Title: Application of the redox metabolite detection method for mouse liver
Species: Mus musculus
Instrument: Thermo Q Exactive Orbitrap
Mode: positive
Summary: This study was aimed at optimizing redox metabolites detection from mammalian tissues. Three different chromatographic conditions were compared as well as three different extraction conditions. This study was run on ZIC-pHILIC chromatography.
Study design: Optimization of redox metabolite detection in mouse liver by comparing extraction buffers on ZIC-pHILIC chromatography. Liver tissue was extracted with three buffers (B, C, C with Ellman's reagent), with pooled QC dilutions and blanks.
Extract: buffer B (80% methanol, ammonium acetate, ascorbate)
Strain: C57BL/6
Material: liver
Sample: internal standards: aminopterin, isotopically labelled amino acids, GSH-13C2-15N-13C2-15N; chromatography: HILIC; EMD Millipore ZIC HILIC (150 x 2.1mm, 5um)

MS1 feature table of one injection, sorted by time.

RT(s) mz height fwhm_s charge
1242 438.723 5.2e4 30 -
1242 460.770 4.0e4 39 -
1242 336.810 3.4e4 36 -
1242 388.755 3.2e4 32 -
1242 658.615 3.1e4 29 -
1242 662.680 2.1e4 29 -
1242 155.070 1.9e4 14 -
1244 372.781 4.9e4 47 -
1244 470.701 2.7e4 38 -
1244 228.886 2.6e4 38 -
1245 250.843 7.7e4 47 -
1245 254.865 5.7e4 39 -
1245 189.149 2.1e4 9 -
1245 252.841 2.0e4 12 -
1247 139.018 6.2e4 9 -
1247 320.836 2.2e4 47 -
1250 370.799 2.5e4 17 -
1250 642.638 2.1e4 18 -
1250 406.776 2.0e4 9 -
1250 466.778 1.9e4 14 -
1256 139.018 6.2e4 9 -
